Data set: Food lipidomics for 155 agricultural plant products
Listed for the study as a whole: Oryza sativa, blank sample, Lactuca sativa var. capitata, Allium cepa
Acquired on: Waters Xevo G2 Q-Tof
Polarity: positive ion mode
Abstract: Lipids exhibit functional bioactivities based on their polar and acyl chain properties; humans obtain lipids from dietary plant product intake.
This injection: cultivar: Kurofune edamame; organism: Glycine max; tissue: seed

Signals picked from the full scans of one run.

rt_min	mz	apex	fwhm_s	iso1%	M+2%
2.37	237.1463	6.1e2	2	-	-
2.37	197.1563	5.4e2	3	-	-
2.38	211.1345	1.9e3	29	-	-
2.38	223.1340	1.0e3	4	-	-
2.38	215.1655	6.1e2	2	-	-
2.38	244.1548	8.3e2	5	-	-
2.38	251.1284	6.8e2	5	-	-
2.38	243.1233	6.7e2	5	-	-
2.38	101.0612	6.3e2	2	-	-
2.39	211.0972	8.7e2	4	-	-
2.39	209.1554	5.5e2	2	-	-
2.39	229.1423	1.3e3	2	-	-
2.39	269.2482	1.2e3	2	-	-
2.39	139.0501	9.8e2	6	-	-
2.39	179.1049	6.5e2	4	-	-
2.39	255.2000	5.7e2	2	-	-
2.39	353.3412	1.4e3	2	-	-
2.39	199.1737	1.0e3	3	-	-
2.39	207.1776	8.9e2	1	-	-
2.39	171.1061	8.9e2	6	-	-
2.39	267.1617	8.6e2	3	-	-
2.39	269.1791	7.7e2	2	-	-
2.39	211.1023	7.4e2	3	-	-
2.39	262.1649	7.2e2	6	-	-
2.39	580.3819	6.5e2	3	-	-
2.40	129.1037	1.0e3	5	-	-
2.40	225.1493	6.9e2	4	-	-
2.41	267.1256	6.0e2	1	-	-
2.42	714.4996	1.1e3	2	-	-
2.42	260.1509	8.9e2	4	-	-
2.42	285.2128	7.9e2	2	-	-
2.43	146.9807	8.8e2	2	-	-
2.43	311.2922	8.4e2	2	-	-
2.43	137.0996	5.7e2	3	-	-
2.43	165.0934	5.6e2	2	-	-
2.43	141.0927	8.8e2	3	-	-
2.43	271.2741	7.8e2	1	-	-
2.43	193.1403	5.8e2	1	-	-
2.43	151.1092	5.6e2	3	-	-
2.43	244.1597	5.4e2	3	-	-
2.44	228.1968	1.9e3	23	-	-
2.44	211.0978	9.2e2	5	-	-
2.44	209.1170	8.9e2	7	-	-
2.44	195.1406	8.7e2	7	-	-
2.44	187.0960	5.4e2	2	-	-
2.44	353.3365	1.5e3	6	-	-
2.44	171.1494	1.4e3	10	-	-
2.44	243.1219	1.1e3	1	-	-
2.44	269.1407	9.9e2	2	-	-
2.44	809.5625	6.8e2	4	-	-
2.44	197.1539	5.5e2	4	-	-
2.45	255.1604	1.3e3	7	-	-
2.45	391.2809	1.2e3	7	-	-
2.45	237.1455	1.1e3	3	-	-
2.45	714.4756	9.4e2	3	-	-
2.45	167.1081	9.2e2	7	-	-
2.45	195.1252	8.7e2	2	-	-
2.45	119.0888	7.9e2	4	-	-
2.45	566.3829	1.0e3	4	-	-
2.45	246.1711	7.9e2	17	-	-
2.46	188.9582	1.1e3	4	-	-
2.46	146.9836	6.7e2	2	-	-
2.46	283.2619	1.0e3	2	-	-
2.47	808.5640	1.3e3	3	64	-
2.47	251.1627	8.3e2	3	-	-
2.47	151.0951	7.2e2	2	-	-
2.47	812.5087	6.7e2	3	-	-
2.47	275.1626	5.8e2	3	-	-
2.47	115.0818	5.6e2	2	-	-
2.47	326.3067	2.3e3	3	-	-
2.47	239.1268	1.3e3	1	-	-
2.47	269.1757	7.5e2	4	-	-
2.47	304.1740	6.1e2	6	-	-
2.47	201.1121	1.2e3	2	-	-
2.47	482.3268	6.5e2	3	-	-
2.47	185.0843	5.9e2	6	-	-
2.48	185.1190	1.2e3	7	-	-
2.48	271.2771	1.1e3	3	-	-
2.48	171.1033	8.5e2	5	-	-
2.48	241.1418	7.6e2	3	-	-
2.48	276.1809	6.2e2	2	-	-
2.48	127.0769	5.6e2	8	-	-
2.48	179.1034	9.0e2	2	-	-
2.48	218.1378	8.8e2	3	-	-
2.48	137.0947	6.8e2	5	-	-
2.49	814.5616	2.2e3	5	-	-
2.49	190.9583	1.5e3	8	-	-
2.49	199.1349	6.9e2	4	-	-
2.49	305.2437	6.5e2	2	-	-
2.49	283.1565	5.9e2	5	-	-
2.49	188.9548	1.3e3	2	-	-
2.49	167.1084	8.3e2	3	-	-
2.49	299.1429	7.9e2	1	-	-
2.49	195.1003	7.8e2	3	-	-
2.49	239.1381	7.4e2	1	-	-
2.50	814.5435	1.3e3	2	-	-
2.50	293.1772	7.2e2	2	-	-
2.50	255.1950	6.5e2	7	-	-
2.51	354.3369	1.9e3	5	27	-
2.51	260.1502	1.0e3	5	-	-
2.51	197.1211	8.4e2	4	-	-
2.51	146.9809	8.0e2	6	-	-
2.51	211.1313	1.3e3	2	-	-
2.51	311.2961	9.5e2	6	-	-
2.51	262.1663	9.3e2	2	-	-
2.51	834.5805	6.2e2	3	-	-
2.51	239.1216	6.6e2	3	-	-
2.52	269.2471	1.3e3	8	-	-
2.52	566.3857	8.1e2	2	-	-
2.52	243.1258	6.9e2	6	-	-
2.52	267.1253	6.4e2	3	-	-
2.52	269.1749	6.2e2	1	-	-
2.52	256.2675	5.6e2	2	-	-
2.52	276.1444	5.5e2	2	-	-
2.52	271.2752	1.1e3	3	-	-
2.52	121.1229	9.7e2	5	-	-
2.52	209.1209	8.9e2	2	-	-
2.52	267.1585	8.3e2	2	-	-
2.52	303.2992	5.7e2	2	-	-
2.52	179.1073	5.6e2	2	-	-
2.52	403.2262	5.4e2	4	-	-
2.53	288.1822	8.2e2	11	-	-
2.53	269.1419	6.6e2	2	-	-
2.53	185.1158	9.9e2	4	-	-
2.53	199.0984	8.6e2	5	-	-
2.53	278.1662	5.4e2	3	-	-
2.54	139.0512	1.6e3	3	-	-
2.54	379.2842	1.2e3	3	-	-
2.54	199.1696	9.1e2	2	-	-
2.54	201.1129	1.0e3	4	-	-
2.54	193.1462	8.6e2	1	-	-
2.54	392.2838	7.8e2	2	-	-
2.55	211.0936	1.0e3	2	-	-
2.55	213.1477	7.7e2	3	-	-
2.56	331.2868	1.4e3	2	-	-
2.56	391.2852	1.2e3	6	-	-
2.56	304.1855	6.1e2	3	-	-
2.56	271.1535	5.9e2	3	-	-
2.56	269.1694	5.7e2	4	-	-
2.56	183.1004	1.7e3	3	-	-
2.56	195.1277	1.2e3	2	-	-
2.56	814.5402	1.0e3	3	-	-
2.56	205.0874	9.4e2	2	-	-
2.56	187.0963	7.9e2	3	-	-
2.56	167.0707	6.5e2	1	-	-
2.56	353.2591	1.3e3	2	-	-
2.56	185.1187	1.2e3	5	-	-
2.56	269.2434	8.8e2	6	-	-
2.56	336.3257	8.0e2	3	-	-
2.56	241.1409	7.4e2	2	-	-
2.56	111.0816	6.4e2	9	-	-
2.56	251.1273	5.8e2	7	-	-
2.56	185.0778	5.6e2	3	-	-
2.56	183.1378	5.5e2	5	-	-
2.56	231.1228	5.4e2	2	-	-
2.57	282.2787	1.9e3	2	-	-
2.57	171.1341	5.7e2	6	-	-
2.57	170.1295	1.8e3	24	-	-
2.57	812.5441	1.8e3	5	63	-
2.57	119.0881	8.8e2	8	-	-
2.57	276.1854	7.0e2	1	-	-
2.57	193.1444	6.4e2	2	-	-
2.57	674.4734	6.4e2	2	-	-
2.57	674.4422	5.7e2	3	-	-
2.57	121.1002	5.7e2	2	-	-
2.57	127.1133	5.6e2	6	-	-
2.57	153.0933	5.5e2	4	-	-
2.58	171.1513	9.8e2	5	-	-
2.58	227.1978	7.2e2	2	-	-
2.58	211.0992	5.6e2	4	-	-
2.58	197.1538	8.7e2	2	-	-
2.58	225.1475	7.0e2	4	-	-
2.58	674.4563	6.8e2	2	-	-
2.59	211.1335	1.9e3	6	-	-
2.59	229.1413	1.0e3	1	-	-
2.59	283.2627	9.5e2	2	-	-
2.59	199.1327	8.8e2	1	-	-
2.59	243.1544	7.1e2	2	-	-
2.59	187.0997	1.1e3	4	-	-
2.59	171.1018	1.0e3	4	-	-
2.59	244.1542	1.0e3	4	-	-
2.59	167.1052	9.4e2	6	-	-
2.59	262.1642	9.1e2	2	-	-
2.59	260.1483	7.9e2	3	-	-
2.59	274.1628	7.9e2	2	-	-
2.59	269.1360	5.8e2	3	-	-
2.59	269.1755	5.5e2	6	-	-
2.60	209.1125	7.1e2	4	-	-
2.60	813.5296	7.0e2	2	-	-
2.60	149.9320	1.9e3	39	-	-
2.60	209.1168	9.6e2	5	-	-
2.60	260.1530	7.3e2	2	-	-
2.60	239.1293	8.2e2	6	-	-
2.60	255.1954	7.4e2	4	-	-
2.60	243.1223	6.8e2	10	-	-
2.60	123.1134	5.8e2	2	-	-
2.61	139.0454	8.8e2	4	-	-
2.61	267.1527	8.3e2	1	-	-
2.61	594.4071	5.6e2	4	-	-
2.61	255.1612	1.1e3	3	-	-
2.61	283.2606	9.3e2	2	-	-
2.61	714.5007	9.3e2	2	-	-
2.61	139.0527	9.1e2	2	-	-
2.61	129.1008	8.7e2	6	-	-
2.61	171.0983	6.9e2	2	-	-
2.62	155.1074	1.6e3	11	-	-
2.62	271.2739	1.3e3	3	-	-
2.62	283.2653	1.2e3	3	-	-
2.62	111.0794	5.7e2	3	-	-
2.62	391.2783	1.4e3	3	-	-
2.62	251.1640	9.2e2	2	-	-
2.62	109.1012	8.9e2	2	-	-
2.62	228.1273	8.4e2	2	-	-
2.63	239.1271	8.7e2	3	-	-
2.63	246.1668	6.5e2	2	-	-
2.63	600.4156	1.1e3	3	-	-
2.63	269.2503	8.4e2	3	-	-
2.64	167.0687	7.6e2	1	-	-
2.64	253.1807	7.4e2	4	-	-
2.64	255.1256	6.2e2	3	-	-
2.64	195.1427	6.1e2	2	-	-
2.64	251.1865	1.0e3	6	-	-
2.64	318.1879	5.5e2	1	-	-
2.64	143.0689	6.7e2	2	-	-
2.64	276.1438	6.7e2	2	-	-
2.64	195.1034	6.1e2	7	-	-
2.64	274.1609	5.9e2	1	-	-
2.64	524.3863	5.6e2	2	-	-
2.65	139.0493	1.1e3	3	-	-
2.65	269.2436	9.9e2	3	-	-
2.65	209.1178	9.7e2	6	-	-
2.65	282.2793	1.6e3	2	-	-
2.65	311.2967	5.7e2	3	-	-
2.65	227.2061	5.6e2	2	-	-
2.66	201.1135	1.2e3	3	-	-
2.66	293.1771	7.9e2	5	-	-
2.66	812.5264	6.7e2	1	-	-
2.66	257.1411	6.4e2	3	-	-
2.66	190.9577	1.3e3	10	-	-
2.66	179.1092	1.0e3	2	-	-
2.66	217.1136	8.7e2	2	-	-
2.66	195.1390	6.6e2	2	-	-
2.66	146.9824	6.5e2	3	-	-
2.67	271.1916	7.6e2	5	-	-
2.67	237.1488	7.4e2	2	-	-
2.67	245.1438	6.0e2	2	-	-
2.67	374.3225	1.0e3	4	-	-
2.67	223.1329	9.7e2	4	-	-
2.67	185.1160	9.2e2	2	-	-
2.67	267.1490	9.1e2	3	-	-
2.67	274.1690	7.5e2	3	-	-
2.67	262.1669	7.3e2	9	-	-
2.67	181.1203	5.6e2	3	-	-
2.67	195.1200	5.5e2	2	-	-
2.68	213.1183	5.7e2	2	-	-
2.68	815.5742	1.1e3	2	-	-
2.68	395.2570	1.0e3	3	-	-
2.68	225.1142	7.6e2	4	-	-
2.68	246.1685	6.7e2	5	-	-
2.68	269.1811	5.9e2	2	-	-
2.68	339.2969	5.4e2	2	-	-
2.68	227.2060	5.9e2	4	-	-
2.68	151.1133	5.5e2	5	-	-
2.69	183.1022	1.6e3	5	-	-
2.69	169.1219	8.8e2	6	-	-
2.69	282.2830	7.5e2	2	-	-
2.69	267.2267	6.9e2	1	-	-
2.69	137.0961	6.2e2	2	-	-
2.69	269.1360	8.8e2	2	-	-
2.69	815.5474	8.6e2	2	-	-
2.69	234.1348	6.5e2	2	-	-
2.70	251.1810	1.4e3	3	-	-
2.70	179.1080	8.5e2	1	-	-
2.71	239.1277	8.5e2	2	-	-
2.71	190.9607	1.2e3	3	-	-
2.71	269.2482	8.7e2	7	-	-
2.71	205.0848	1.1e3	12	-	-
2.71	251.1204	7.9e2	1	-	-
2.71	338.3443	6.5e2	2	-	-
2.71	130.1596	5.7e2	5	-	-
2.72	193.1385	5.8e2	3	-	-
2.72	283.2641	1.6e3	5	-	-
2.72	227.2005	1.2e3	5	-	-
2.72	199.1718	1.1e3	2	-	-
2.72	253.1792	8.8e2	5	-	-
2.73	211.1340	1.9e3	7	-	-
2.73	185.1196	7.2e2	3	-	-
2.73	275.2600	6.9e2	2	-	-
2.73	188.9583	1.5e3	9	-	-
2.73	260.1461	8.3e2	5	-	-
2.73	119.0902	8.1e2	10	-	-
2.73	139.0465	7.8e2	4	-	-
2.73	280.1625	6.3e2	3	-	-
2.73	203.1255	5.5e2	2	-	-
2.74	815.5611	1.2e3	3	-	-
2.74	185.0807	9.2e2	3	-	-
2.74	253.1413	7.7e2	2	-	-
2.74	199.1662	6.9e2	2	-	-
2.74	237.1483	6.9e2	2	-	-
2.74	246.1743	6.5e2	3	-	-
2.74	187.0956	6.4e2	5	-	-
2.74	179.1098	6.3e2	10	-	-
2.74	109.1027	5.6e2	8	-	-
2.75	213.1127	1.3e3	43	-	-
2.75	338.3415	1.2e3	13	-	-
2.75	115.0772	7.4e2	5	-	-
2.75	235.1391	7.0e2	3	-	-
2.75	213.1494	6.0e2	5	-	-
2.75	217.1079	5.8e2	2	-	-
2.75	141.0915	9.9e2	7	-	-
2.75	209.1193	9.3e2	5	-	-
2.75	171.1525	8.9e2	3	-	-
2.75	269.1375	7.7e2	1	-	-
2.75	139.0766	7.5e2	4	-	-
2.75	257.1385	5.9e2	5	-	-
2.75	245.1426	7.3e2	1	-	-
2.75	231.1574	7.3e2	2	-	-
2.75	795.5292	6.9e2	1	-	-
2.75	199.0963	6.6e2	4	-	-
2.75	123.1163	6.2e2	5	-	-
2.75	385.3587	6.0e2	3	-	-
2.75	248.1549	5.5e2	1	-	-
2.76	298.2727	1.6e3	2	-	-
2.76	155.1053	1.3e3	2	-	-
2.76	153.0947	8.2e2	3	-	-
2.76	111.0818	6.2e2	6	-	-
2.77	129.0995	1.1e3	2	-	-
2.77	167.1071	1.0e3	4	-	-
2.77	255.1230	9.1e2	2	-	-
2.77	267.1586	8.5e2	4	-	-
2.77	794.5322	1.9e3	5	-	-
2.77	209.1541	8.7e2	5	-	-
2.77	225.1509	6.6e2	6	-	-
2.77	239.1629	6.1e2	5	-	-
2.77	197.1546	5.8e2	4	-	-
2.77	424.2818	5.6e2	2	-	-
2.78	173.1335	1.6e3	2	-	-
2.78	444.3777	1.5e3	3	-	-
2.78	226.1809	1.2e3	3	-	-
2.78	271.2719	1.0e3	2	-	-
2.78	269.1744	8.9e2	8	-	-
2.78	311.1852	7.7e2	2	-	-
2.78	274.1655	7.6e2	2	-	-
2.78	137.0944	5.8e2	2	-	-
2.78	392.2874	5.7e2	2	-	-
2.78	408.3086	2.2e3	2	-	-
2.78	244.1918	1.4e3	2	-	-
2.78	690.5098	7.2e2	2	-	-
2.78	191.1439	6.9e2	2	-	-
2.78	163.1528	6.6e2	2	-	-
2.78	243.1232	6.4e2	2	-	-
2.78	830.5513	5.9e2	2	-	-
2.78	195.1201	5.8e2	3	-	-
2.79	229.1446	1.4e3	15	-	-
2.79	244.1599	8.1e2	5	-	-
2.79	163.1474	8.0e2	2	-	-
2.79	269.1388	7.6e2	4	-	-
2.79	284.2945	6.9e2	2	-	-
2.79	195.1013	6.3e2	7	-	-
2.79	271.1954	5.9e2	3	-	-
2.79	431.3783	5.6e2	3	-	-
2.79	795.5394	1.3e3	2	-	-
2.79	229.1990	1.2e3	3	-	-
2.79	193.1578	7.7e2	5	-	-
2.79	193.1245	6.5e2	3	-	-
2.79	817.5618	6.0e2	1	-	-
2.79	185.1198	1.2e3	2	-	-
2.79	165.0896	6.3e2	1	-	-
2.79	262.1714	6.3e2	2	-	-
2.79	185.0841	6.1e2	2	-	-
2.80	205.0877	1.3e3	5	-	-
2.80	188.9617	9.6e2	2	-	-
2.80	246.1709	8.8e2	5	-	-
2.80	153.0879	6.9e2	2	-	-
2.80	406.3291	6.8e2	4	-	-
2.81	223.1318	7.8e2	6	-	-
2.81	127.0754	7.3e2	9	-	-
2.81	181.0875	7.1e2	3	-	-
2.81	253.1437	6.7e2	1	-	-
2.81	181.1243	6.1e2	7	-	-
2.81	682.5255	5.9e2	4	-	-
2.82	285.1693	9.2e2	2	-	-
2.82	187.0967	7.0e2	6	-	-
2.82	223.0975	7.0e2	3	-	-
2.82	255.1253	5.4e2	2	-	-
2.82	211.1367	1.4e3	2	-	-
2.82	814.5642	1.3e3	3	-	-
2.82	816.5587	8.4e2	5	-	-
2.82	311.2945	7.9e2	4	-	-
2.82	318.1938	7.1e2	5	-	-
2.82	187.1322	6.2e2	2	-	-
2.82	258.1242	6.0e2	2	-	-
2.83	385.3540	8.1e2	3	-	-
2.83	830.5529	7.3e2	1	-	-
2.83	211.0974	7.1e2	2	-	-
2.83	199.1702	6.7e2	3	-	-
2.83	212.1339	5.5e2	4	-	-
2.83	814.5551	1.4e3	4	-	-
2.83	229.1995	5.4e2	2	-	-
2.83	243.1259	8.5e2	3	-	-
